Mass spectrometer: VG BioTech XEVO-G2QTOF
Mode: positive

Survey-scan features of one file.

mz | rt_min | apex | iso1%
744.602 | 11.58 | 2.1e2 | -
347.177 | 11.58 | 2.1e2 | -
200.127 | 11.58 | 2.0e2 | -
231.098 | 11.58 | 1.6e2 | -
724.494 | 11.58 | 1.5e2 | -
547.368 | 11.58 | 1.4e2 | -
273.113 | 11.58 | 1.4e2 | -
411.283 | 11.58 | 1.4e2 | -
457.328 | 11.62 | 8.3e2 | -
568.473 | 11.62 | 5.4e2 | 32
787.470 | 11.62 | 4.5e2 | -
524.452 | 11.62 | 4.4e2 | -
508.458 | 11.62 | 2.6e2 | -
546.394 | 11.62 | 1.8e2 | -
591.407 | 11.62 | 1.8e2 | -
766.521 | 11.64 | 7.3e2 | 55
786.452 | 11.64 | 6.3e2 | -
254.153 | 11.64 | 3.6e2 | -
335.190 | 11.64 | 2.7e2 | -
365.173 | 11.64 | 2.1e2 | -
547.385 | 11.64 | 1.9e2 | -
635.426 | 11.64 | 1.6e2 | -
789.587 | 11.64 | 1.4e2 | -
941.631 | 11.65 | 5.8e2 | -
413.308 | 11.65 | 4.3e2 | -
744.574 | 11.65 | 2.8e2 | -
985.657 | 11.65 | 1.9e2 | -
414.304 | 11.65 | 1.6e2 | -
88.075 | 11.65 | 1.3e2 | -
367.185 | 11.67 | 3.6e2 | -
468.281 | 11.67 | 1.9e2 | -
337.212 | 11.67 | 1.6e2 | -
607.315 | 11.67 | 3.4e2 | -
111.018 | 11.67 | 2.1e2 | -
593.287 | 11.67 | 1.8e2 | -
284.327 | 11.67 | 1.8e2 | -
236.963 | 11.67 | 1.7e2 | -
898.596 | 11.68 | 4.8e2 | -
766.512 | 11.68 | 4.3e2 | -
854.561 | 11.68 | 3.9e2 | -
354.404 | 11.68 | 3.2e2 | -
700.552 | 11.68 | 2.3e2 | -
279.094 | 11.68 | 1.8e2 | -
745.593 | 11.68 | 1.4e2 | -
227.186 | 11.68 | 1.3e2 | -
419.315 | 11.70 | 4.3e2 | -
457.266 | 11.70 | 4.1e2 | -
351.192 | 11.70 | 4.0e2 | -
367.193 | 11.70 | 3.7e2 | -
490.295 | 11.70 | 3.2e2 | -
853.592 | 11.70 | 2.0e2 | -
182.194 | 11.70 | 1.6e2 | -
129.110 | 11.70 | 1.6e2 | -
212.134 | 11.70 | 1.2e2 | -
291.140 | 11.70 | 1.2e2 | -
722.502 | 11.71 | 4.3e2 | -
124.086 | 11.71 | 3.7e2 | -
153.133 | 11.71 | 3.4e2 | -
659.232 | 11.71 | 1.9e2 | -
457.274 | 11.72 | 6.8e2 | 23
349.179 | 11.72 | 5.5e2 | -
233.078 | 11.72 | 3.8e2 | -
202.179 | 11.72 | 3.4e2 | -
391.283 | 11.72 | 2.6e2 | -
633.451 | 11.72 | 1.8e2 | -
326.375 | 11.72 | 1.6e2 | -
333.162 | 11.72 | 1.3e2 | -
507.212 | 11.72 | 1.3e2 | -
525.218 | 11.75 | 8.7e2 | -
621.272 | 11.75 | 3.1e2 | -
140.107 | 11.75 | 1.9e2 | -
337.208 | 11.75 | 1.4e2 | -
368.189 | 11.75 | 1.3e2 | -
122.923 | 11.76 | 2.4e2 | -
383.188 | 11.76 | 2.0e2 | -
425.155 | 11.76 | 1.9e2 | -
198.150 | 11.76 | 1.9e2 | -
527.235 | 11.77 | 3.0e2 | -
593.272 | 11.77 | 1.4e2 | -
637.409 | 11.78 | 5.8e2 | -
187.125 | 11.78 | 2.0e2 | -
275.125 | 11.78 | 1.9e2 | -
136.021 | 11.78 | 1.5e2 | -
420.314 | 11.78 | 1.3e2 | -
385.192 | 11.79 | 1.7e2 | -
413.167 | 11.79 | 1.4e2 | -
612.499 | 11.79 | 1.4e2 | -
413.301 | 11.79 | 1.3e2 | -
153.137 | 11.80 | 4.4e2 | -
659.243 | 11.80 | 2.0e2 | -
184.131 | 11.80 | 1.4e2 | -
507.214 | 11.80 | 1.4e2 | -
646.259 | 11.80 | 1.3e2 | -
135.080 | 11.81 | 5.0e2 | -
207.158 | 11.81 | 3.8e2 | -
365.172 | 11.81 | 3.5e2 | -
235.180 | 11.81 | 3.5e2 | -
121.066 | 11.81 | 2.5e2 | -
242.280 | 11.81 | 2.3e2 | -
182.192 | 11.81 | 2.2e2 | -
